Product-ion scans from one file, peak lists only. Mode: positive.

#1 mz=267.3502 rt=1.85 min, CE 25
98.9846[999]
119.0493[389]
155.0466[94]
121.0649[89]
116.9949[45]
57.0707[41]
69.0342[39]

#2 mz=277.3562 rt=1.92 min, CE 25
221.1170[999]
235.1690[411]
57.0707[301]
161.0960[216]
203.1065[158]
157.0495[135]
165.0546[132]
133.0648[121]
179.1065[94]
159.1168[85]
183.1168[78]
175.1117[65]
201.1272[51]
259.1690[47]
193.1222[46]
123.0806[43]
159.0804[43]
177.0909[43]
219.1378[42]
137.0597[41]
85.0290[41]
217.1586[38]
95.0860[35]
235.1327[34]
109.1015[33]

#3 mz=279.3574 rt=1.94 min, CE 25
149.0233[999]
57.0707[101]
205.0858[55]

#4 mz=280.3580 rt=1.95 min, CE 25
150.0267[999]
149.0233[996]
57.0708[158]
206.0892[73]
58.0741[51]
168.0371[34]
101.0601[33]
167.0338[32]
135.0804[32]

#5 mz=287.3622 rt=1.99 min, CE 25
111.1171[999]
69.0706[373]
199.1691[134]
150.0549[73]
269.2260[47]
57.0707[40]
106.0655[36]
87.0446[34]

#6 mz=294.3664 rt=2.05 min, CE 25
221.1170[999]
203.1065[334]
161.0960[267]
277.1796[170]
57.0707[163]
165.0546[71]
175.1117[37]
179.1066[36]

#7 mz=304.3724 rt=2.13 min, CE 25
111.1171[999]
199.1691[419]
69.0706[259]
91.0547[31]

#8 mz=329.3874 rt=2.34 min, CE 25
143.0161[999]
55.0187[705]
89.0061[263]
115.0215[246]
161.0266[53]
73.0291[42]
57.0707[33]

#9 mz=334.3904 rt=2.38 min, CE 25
317.1960[999]
57.0708[859]
317.1595[840]
87.0446[803]
299.1488[740]
81.0705[704]
95.0860[703]
89.0603[695]
123.1170[691]
225.0603[670]
109.1016[547]
271.2055[542]
71.0863[537]
215.1277[470]
83.0862[465]
317.2107[457]
102.0918[389]
85.1018[380]
67.0550[373]
299.2580[369]
69.0707[350]
97.0652[342]
255.2316[335]
169.0859[317]
202.1074[316]
137.0960[306]
317.2472[306]
111.0444[305]
93.0704[292]
107.0859[292]
317.2687[290]
189.1121[285]
104.9927[283]
299.2001[282]
121.1014[282]

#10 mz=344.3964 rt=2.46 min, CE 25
327.2010[999]
89.0602[612]
133.0860[453]
177.1121[140]

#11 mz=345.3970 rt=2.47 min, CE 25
328.2044[999]
89.0603[491]
133.0859[319]
134.0893[215]
90.0636[179]
178.1154[87]
177.1121[75]
262.9814[66]
104.9927[57]
59.0612[49]
89.0061[45]
327.2013[35]
105.0009[34]
57.0707[33]

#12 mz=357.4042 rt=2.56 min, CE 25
119.0493[999]
91.0579[229]
237.1119[189]
115.0392[110]
89.0602[94]
340.2090[74]
287.0060[60]
133.0495[60]
133.0859[55]
71.0863[49]
57.0707[48]
265.2524[47]
250.1880[46]
59.0612[41]
339.2890[40]
228.1229[37]
93.0547[37]
305.0166[37]
95.0860[37]
221.1170[37]
87.0446[36]
83.0861[35]

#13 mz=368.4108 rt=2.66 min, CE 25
60.0816[999]
89.0602[722]
133.0859[448]
57.0707[428]
87.0446[425]
101.0601[425]
71.0863[318]
113.0599[286]

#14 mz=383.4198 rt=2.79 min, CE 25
327.0779[999]
341.2362[195]
57.0708[143]
253.0705[126]
181.0495[84]
163.0753[72]
109.1016[64]
359.2468[61]
209.0808[56]
301.2113[56]
207.0652[52]
235.0600[46]
59.0612[45]
197.0267[42]
233.0362[41]
161.0597[40]
323.2250[39]
271.0811[38]
95.0861[36]
309.1331[36]
81.0706[35]
107.0707[32]
89.0603[31]

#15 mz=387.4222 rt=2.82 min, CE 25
105.0702[999]
119.0493[107]
121.0650[74]
331.1301[63]
267.1225[32]
85.0290[31]

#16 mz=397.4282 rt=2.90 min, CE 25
119.0857[999]
89.0602[64]
380.3084[59]
271.1538[39]
59.0612[38]
133.0859[36]

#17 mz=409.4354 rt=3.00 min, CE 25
89.0602[999]
81.0705[795]
95.0860[675]
57.0707[621]
109.1015[604]
215.1277[598]
97.1016[551]
87.0446[548]
133.0860[516]
83.0861[471]
69.0706[469]
71.0863[442]
123.1170[422]
392.3448[348]
121.1013[334]
327.2268[320]

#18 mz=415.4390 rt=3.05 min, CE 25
119.0857[999]
135.0804[58]

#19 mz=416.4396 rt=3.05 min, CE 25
119.0857[999]
120.0890[569]
135.0804[63]
136.0838[35]

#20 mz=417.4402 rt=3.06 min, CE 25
119.0857[999]
120.0890[632]
121.0923[165]
135.0804[54]
136.0837[36]

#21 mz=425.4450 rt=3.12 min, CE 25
322.3100[999]
105.0702[550]
89.0602[486]
57.0708[399]
408.3396[398]
71.0863[383]
221.0444[375]

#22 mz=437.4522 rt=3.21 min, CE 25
303.1199[999]

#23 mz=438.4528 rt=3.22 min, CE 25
421.3518[999]
89.0602[784]
133.0859[592]
239.1487[417]

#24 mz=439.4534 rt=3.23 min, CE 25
327.0777[999]
383.1402[712]
253.0704[384]
181.0494[294]
309.1330[268]
57.0707[241]
207.0651[192]
163.0753[175]
209.0807[144]
161.0597[140]
235.0599[122]
225.0755[100]
179.0702[88]
271.0810[73]
383.2060[60]
135.0804[55]
181.0858[54]
153.0546[53]
133.0648[46]
263.1274[36]
189.0545[32]

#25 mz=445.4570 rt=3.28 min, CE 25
59.0612[999]
359.0279[265]
91.0579[228]
429.0883[153]
167.0553[113]
225.0426[38]
342.9968[35]

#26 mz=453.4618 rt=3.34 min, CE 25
453.1671[999]
453.2083[16]

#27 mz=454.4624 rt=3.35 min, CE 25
313.2734[999]
230.2477[368]
436.2823[352]

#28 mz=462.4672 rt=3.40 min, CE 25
445.1196[999]
359.0280[954]
91.0579[555]
429.0884[320]
167.0553[310]
225.0427[103]
73.0475[82]
342.9967[79]
341.0171[49]
149.0448[45]
87.0446[40]
89.0602[36]

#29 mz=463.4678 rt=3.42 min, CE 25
446.1202[999]
360.0279[631]
91.0579[551]
430.0887[273]
359.0280[269]
167.0554[239]
168.0549[75]
92.0575[69]
225.0427[67]
343.9962[63]
73.0475[51]
93.0107[50]
89.0603[49]
92.0613[43]
199.1328[40]
448.0989[36]
133.0860[34]
342.0168[33]
149.0449[31]
226.0418[30]

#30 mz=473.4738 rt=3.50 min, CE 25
59.0612[999]

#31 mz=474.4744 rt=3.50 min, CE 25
59.0612[999]
60.0646[86]
60.0565[85]

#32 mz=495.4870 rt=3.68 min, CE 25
327.0776[999]
439.2028[903]
383.1401[657]
57.0707[325]

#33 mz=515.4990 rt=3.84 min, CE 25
143.0161[999]
55.0187[575]
329.2141[480]
89.0061[310]
115.0214[235]
347.2247[75]
161.0266[69]
73.0291[53]
57.0707[32]

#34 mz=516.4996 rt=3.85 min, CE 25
143.0161[999]
55.0187[664]
330.2174[379]
89.0061[346]
144.0194[251]
329.2141[248]
115.0214[238]
56.0221[75]
161.0266[69]
348.2281[65]
73.0291[58]
116.0248[46]
347.2246[38]
90.0094[38]
57.0707[35]

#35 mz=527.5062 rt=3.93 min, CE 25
113.1076[999]
386.2769[76]
89.0603[65]

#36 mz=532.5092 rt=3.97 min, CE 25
143.0161[999]
515.4127[812]
55.0187[418]
89.0061[236]
115.0215[198]
329.2141[167]
161.0266[67]
73.0291[40]

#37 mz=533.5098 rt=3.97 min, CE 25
516.4161[999]
143.0161[964]
55.0187[413]
89.0061[239]
144.0195[232]
115.0215[184]
330.2176[113]
161.0266[74]
329.2141[69]
56.0221[48]
73.0291[39]
116.0248[35]

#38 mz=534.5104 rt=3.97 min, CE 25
145.0119[999]
517.4184[956]
55.0187[933]
143.0162[884]
517.4073[538]
144.0195[371]
89.0061[274]
91.0019[229]
115.0215[208]
117.0173[182]
331.2098[158]
330.2176[111]
56.0221[104]
331.2203[77]
73.0292[75]
163.0224[70]
161.0267[62]
116.0248[62]
57.0708[52]
329.2142[41]
71.0863[41]
90.0095[39]
516.4163[33]

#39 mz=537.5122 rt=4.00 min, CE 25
537.3945[999]
537.1661[9]
537.2316[5]

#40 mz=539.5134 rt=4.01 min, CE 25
283.2821[999]
282.2790[818]
521.5120[761]
395.2538[751]
89.0603[739]
321.1808[695]
265.2718[623]
465.2835[595]
215.0702[591]
391.2112[526]
299.0616[519]
264.2685[515]
289.1434[509]
301.0582[508]
125.1075[486]
283.2054[478]
133.0860[467]
284.2662[431]
167.0554[410]
300.0620[398]
91.0579[378]
62.0609[359]
87.0447[340]
317.1384[332]
283.2626[325]
522.1356[315]
109.1015[294]
187.0753[293]
81.0705[283]
95.0861[279]
119.0858[278]
233.0808[277]
57.0707[270]
300.2898[268]

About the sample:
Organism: Mus musculus
Acquired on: Thermo Q Exactive Plus Orbitrap
Time: 12 weeks
Material: liver
Treatment: 50 nm polystyrene nanoplastic
Dose: 100 mg/kg body weight weekly
Run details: sample source: Liver; chromatography: None (Direct infusion)
Project: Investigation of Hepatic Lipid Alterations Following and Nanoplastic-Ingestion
